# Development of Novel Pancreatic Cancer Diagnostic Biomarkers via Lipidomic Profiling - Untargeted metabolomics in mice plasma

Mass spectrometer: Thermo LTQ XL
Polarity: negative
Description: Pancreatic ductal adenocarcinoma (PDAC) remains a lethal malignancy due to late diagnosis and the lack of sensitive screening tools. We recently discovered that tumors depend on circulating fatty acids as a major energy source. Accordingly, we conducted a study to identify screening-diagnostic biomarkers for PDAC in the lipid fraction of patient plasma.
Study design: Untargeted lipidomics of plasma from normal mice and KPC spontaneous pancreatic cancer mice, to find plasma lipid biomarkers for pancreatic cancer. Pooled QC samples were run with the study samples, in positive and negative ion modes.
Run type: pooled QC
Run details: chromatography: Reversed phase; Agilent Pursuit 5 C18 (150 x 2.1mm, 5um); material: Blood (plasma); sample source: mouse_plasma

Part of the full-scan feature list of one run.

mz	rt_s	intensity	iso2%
303.2	225	2.0e5	-
554.3	225	1.3e5	-
504.3	225	1.2e5	-
566.3	225	9.4e4	-
279.2	225	2.6e5	-
476.3	227	7.5e5	-
249.1	227	1.1e5	-
405.2	227	1.1e5	-
270.2	227	1.0e5	-
612.3	228	4.7e5	-
361.2	228	1.1e5	-
588.3	229	8.6e5	-
524.3	230	5.1e5	-
285.2	230	1.1e5	-
327.2	230	9.1e4	-
500.3	231	6.0e5	-
295.2	231	1.6e5	-
564.3	232	3.0e6	5
504.3	232	1.8e5	-
419.2	233	5.2e5	-
284.2	233	4.3e5	-
240.2	233	2.6e5	-
476.3	233	8.5e5	-
554.3	233	1.4e5	-
615.3	234	1.9e5	-
415.2	235	8.4e4	-
333.2	238	1.9e5	-
379.2	238	1.2e5	-
542.3	238	7.0e4	-
608.3	238	6.8e4	-
257.2	238	6.7e4	-
113.0	239	1.5e5	-
363.2	240	1.0e5	-
566.3	241	3.8e5	-
590.3	241	1.8e5	-
250.1	243	8.0e4	-
335.2	243	5.7e5	-
480.3	243	2.9e5	-
540.3	244	4.0e6	5
478.3	244	1.5e5	-
452.3	246	2.4e6	-
377.3	246	5.2e5	-
255.2	246	3.1e5	-
417.2	246	3.0e5	-
511.3	246	1.2e5	-
285.2	246	3.0e5	-
433.3	246	2.3e5	-
530.3	246	1.8e5	-
299.3	247	4.1e5	-
313.3	247	3.8e5	-
311.3	247	1.2e5	-
297.2	248	2.4e5	-
566.3	250	1.5e6	-
173.0	250	1.5e5	-
281.2	250	1.3e5	-
478.3	251	8.8e5	-
465.3	251	4.8e6	4
271.2	253	8.6e5	-
377.3	254	2.5e5	-
433.3	254	8.5e5	-
298.2	255	6.3e5	-
493.4	256	1.8e5	-
533.3	256	1.1e5	-
479.3	256	2.2e5	-
349.2	257	1.4e5	-
297.2	259	9.4e4	-
447.3	259	2.5e6	-
268.2	259	1.1e6	-
173.0	259	7.6e4	-
312.3	260	2.1e6	-
554.3	260	2.0e5	-
526.3	262	1.3e5	-
391.3	264	1.6e5	-
395.2	264	1.0e5	-
327.2	265	1.9e6	-
745.6	265	1.7e5	-
191.0	266	2.7e5	-
669.6	266	2.9e5	-
659.5	266	2.2e5	-
303.2	267	4.6e5	-
282.2	268	1.3e5	-
363.2	268	9.2e5	-
113.0	268	3.4e5	-
349.3	269	1.2e6	-
351.3	269	4.2e5	-
347.3	270	7.8e5	-
313.3	271	3.1e5	-
363.2	271	5.5e6	4
279.2	271	1.1e6	-
299.3	271	4.9e5	-
389.2	271	3.0e5	-
405.3	272	2.5e5	-
480.3	273	1.6e6	-
461.3	273	7.0e5	-
326.3	273	5.0e5	-
282.2	273	2.8e5	-
283.3	273	1.9e5	-
374.2	273	3.5e5	-
568.4	274	1.3e6	-
389.3	274	1.8e5	-
558.3	275	1.0e5	-
205.0	275	9.4e4	-
173.0	275	1.7e5	-
329.2	279	2.8e5	-
326.3	281	2.2e6	-
461.3	282	2.9e6	4
299.3	282	2.9e5	-
169.0	282	1.6e5	-
363.3	283	2.1e5	-
113.0	284	3.5e5	-
459.3	284	2.4e5	-
377.3	285	5.7e5	-
255.2	285	2.7e5	-
339.2	285	2.1e5	-
365.2	286	1.9e5	-
340.3	286	9.5e6	2
296.3	286	4.5e6	-
431.3	286	2.3e5	-
475.3	287	1.4e7	4
374.3	289	2.1e5	-
355.3	289	2.8e5	-
115.8	289	2.1e5	-
857.5	290	7.7e5	-
327.3	290	3.2e5	-
539.3	290	2.7e5	-
465.3	291	1.1e6	-
281.2	291	4.6e5	-
833.5	291	3.7e5	-
355.3	291	3.7e5	-
883.5	291	3.6e5	-
404.3	291	2.8e5	-
313.3	291	1.9e5	-
369.3	291	3.0e5	-
341.3	292	4.5e5	-
209.0	292	2.3e5	-
115.8	292	2.5e5	-
146.5	292	2.1e5	-
191.0	293	2.6e5	-
859.5	293	1.7e5	-
383.4	295	2.0e5	-
411.3	298	9.1e5	-
375.3	298	8.9e5	-
413.3	298	3.2e5	-
377.3	299	2.3e6	-
391.3	300	1.1e7	5
427.3	300	8.8e5	-
354.3	300	8.1e5	-
379.3	300	7.6e5	-
310.3	300	3.8e5	-
429.2	300	3.0e5	-
489.3	301	1.4e6	-
402.3	303	2.1e5	-
369.3	303	1.2e5	-
417.3	304	5.6e5	-
169.0	305	2.1e5	-
873.5	305	1.6e5	-
849.5	307	2.2e5	-
899.5	307	1.4e5	-
93.8	308	1.8e5	-
106.4	308	1.6e5	-
77.5	309	1.8e5	-
885.5	310	1.3e6	15
489.3	311	2.1e6	-
354.3	311	1.4e6	-
115.8	312	3.3e5	-
77.5	312	2.3e5	-
93.8	312	2.2e5	-
861.5	312	2.1e5	-
77.5	312	1.9e5	-
466.3	312	1.7e5	-
503.3	317	1.3e7	4
368.3	317	7.7e6	3
324.3	317	3.3e6	-
459.3	317	1.7e5	-
337.3	319	1.7e5	-
115.8	319	3.0e5	-
857.5	319	2.9e5	-
77.5	319	1.9e5	-
465.3	320	6.5e5	-
146.6	320	2.8e5	-
115.8	320	2.5e5	-
402.3	320	2.3e5	-
367.2	320	3.8e5	-
887.6	321	1.6e5	-
377.3	322	3.6e5	-
355.3	322	3.0e5	-
369.3	322	2.8e5	-
383.3	322	2.8e5	-
353.3	322	2.5e5	-
397.4	322	2.5e5	-
411.4	322	2.1e5	-
466.3	322	2.0e5	-
393.3	322	3.6e5	-
169.0	322	1.9e5	-
297.2	326	2.0e5	-
473.3	326	1.6e5	-
321.3	326	1.2e5	-
338.3	326	1.3e5	-
901.5	328	3.4e5	-
115.8	328	2.1e5	-
368.3	329	6.2e5	-
459.3	329	2.3e5	-
877.5	329	2.3e5	-
503.3	330	9.8e5	-
337.3	330	3.7e5	-
419.3	331	1.1e7	4
403.3	331	8.5e5	-
457.3	331	5.1e5	-
324.3	331	2.1e5	-
455.3	332	1.5e6	-
439.3	332	1.3e6	-
441.3	332	4.3e5	-
487.3	333	2.4e5	-
579.4	333	2.2e5	-
352.3	333	2.0e5	-
405.3	334	1.4e5	-
386.3	335	1.2e5	-
885.5	335	8.8e4	-
449.3	336	8.8e4	-
411.4	337	1.3e5	-
445.3	339	2.7e6	4
481.3	339	2.9e5	-
115.8	339	1.3e5	-
369.3	339	1.1e5	-
377.3	339	1.0e5	-
483.3	339	9.9e4	-
115.8	339	9.7e4	-
77.5	339	8.9e4	-
383.4	340	1.4e5	-
397.4	340	1.2e5	-
146.6	340	9.7e4	-
402.3	341	1.3e5	-
433.3	342	3.0e5	-
469.3	343	9.5e4	-
885.5	344	1.4e5	-
425.4	344	9.0e4	-
439.4	344	6.7e4	-
419.3	345	1.9e5	-
352.3	346	8.6e5	-
487.3	347	7.1e5	-
355.3	347	6.7e4	-
77.5	348	5.4e4	-
338.3	348	8.5e5	-
473.3	348	6.0e5	-
115.8	348	8.6e4	-
433.3	348	6.5e4	-
531.4	349	1.6e5	-
396.3	349	1.4e5	-
250.1	353	6.9e4	-
299.3	353	5.6e4	-
327.3	353	5.1e4	-
285.2	354	6.0e4	-
271.2	354	5.2e4	-
341.3	354	4.6e4	-
146.5	355	6.3e4	-
139.0	355	5.8e4	-
719.6	356	2.1e5	-
398.3	356	1.2e5	-
533.3	356	7.4e4	-
778.6	357	7.2e4	-
729.6	357	1.5e5	-
699.6	358	1.1e5	-
709.6	358	4.7e4	-
100.9	360	4.7e4	-
181.0	360	3.6e4	-
113.0	360	2.2e5	-
249.0	360	5.9e4	-
327.3	360	4.2e4	-
115.8	361	7.4e4	-
229.2	361	4.2e4	-
243.2	361	4.0e4	-
366.3	362	2.0e5	-
501.3	362	2.0e5	-
415.3	363	4.9e4	-
370.3	364	6.5e4	-
643.6	365	2.5e5	28
653.6	365	2.1e5	-
243.2	365	4.5e4	-
467.3	367	5.9e4	-
257.2	367	5.0e4	-
447.3	368	7.2e4	-
607.4	368	5.6e4	-
229.2	368	4.6e4	-
380.4	370	5.0e5	-
515.4	370	4.4e5	-
398.3	370	2.8e5	-
533.3	370	1.7e5	-
414.3	370	2.3e5	-
549.3	370	1.7e5	-
370.3	370	8.5e4	-
745.5	371	8.3e4	-
465.3	374	3.4e4	-
366.3	376	2.3e5	-
501.3	376	2.2e5	-
115.8	376	3.9e4	-
425.4	376	3.2e4	-
299.3	380	3.8e4	-
243.2	380	3.8e4	-
760.6	380	3.7e4	-
313.3	380	3.6e4	-
327.3	380	3.2e4	-
201.1	380	2.7e4	-
213.0	380	2.7e4	-
824.5	381	3.1e4	-
173.0	382	2.1e5	-
115.8	384	4.8e4	-
517.4	384	3.6e4	-
77.5	384	3.5e4	-
93.8	384	3.4e4	-
380.4	387	1.2e6	3
515.4	387	9.3e5	5
600.5	387	4.4e4	-
744.6	388	2.0e5	-
800.5	388	5.6e4	-
77.5	390	2.5e4	-
138.0	390	2.4e4	-
850.6	393	3.2e4	-
257.2	393	2.1e4	-
229.2	393	2.1e4	-
243.2	393	1.8e4	-
201.1	393	1.8e4	-
299.3	394	2.3e4	-
173.1	395	2.8e4	-
146.6	395	2.6e4	-
271.2	395	1.9e4	-
175.0	397	6.0e4	-
250.1	398	7.0e4	-
826.6	398	6.1e4	-
207.0	398	3.1e4	-
423.3	401	3.7e4	-
193.0	401	3.1e4	-
239.1	401	3.3e4	-
449.3	401	3.0e4	-
160.9	401	2.5e4	-
153.0	401	2.4e4	-
257.2	401	1.8e4	-
213.0	403	2.0e4	-
659.5	403	2.2e4	-
747.6	404	1.4e5	-
115.8	404	4.5e4	-
146.6	404	3.9e4	-
115.8	404	3.1e4	-
93.8	404	3.0e4	-
115.8	404	2.8e4	-
299.3	404	1.8e4	-
103.0	409	1.6e5	-
850.6	409	4.9e4	-
138.0	409	1.9e4	-
138.0	409	1.8e4	-
187.0	410	9.4e4	-
513.3	410	4.3e4	-
539.3	410	2.9e4	-
425.4	410	1.7e4	-
762.5	412	7.3e4	-
146.6	413	2.1e4	-
171.0	413	1.6e4	-
356.3	414	2.8e4	-
582.5	415	1.3e5	-
826.6	416	5.4e4	-
738.5	420	3.2e4	-
115.8	421	2.6e4	-
77.5	421	1.9e4	-
111.0	422	5.6e4	-
802.6	422	6.8e4	-
764.5	426	1.8e4	-
714.5	429	4.8e4	-
803.6	429	3.1e4	-
285.2	429	1.0e4	-
187.0	435	1.2e5	-
103.0	435	1.5e5	-
175.0	435	1.1e5	-
173.0	437	3.5e5	-
193.0	437	8.0e4	-
160.9	437	5.9e4	-
584.5	437	5.8e4	-
746.5	438	1.1e5	-
740.5	438	1.2e5	-
111.0	438	7.8e4	-
772.5	440	1.6e5	-
521.3	440	1.2e5	-
411.4	440	1.0e5	-
496.3	441	1.6e5	-
469.3	442	8.4e5	-
495.3	442	6.2e5	-
113.0	442	3.2e5	-
146.6	442	1.6e5	-
77.5	442	1.1e5	-
115.8	443	1.8e5	-
722.5	443	1.5e6	12
169.0	443	1.9e5	-
313.3	443	1.4e5	-
271.2	443	1.4e5	-
341.3	443	1.3e5	-
327.3	443	1.3e5	-
453.4	443	1.1e5	-
257.2	443	1.1e5	-
439.4	443	1.1e5	-
355.3	443	1.1e5	-
303.2	444	1.5e5	-
299.3	444	1.5e5	-
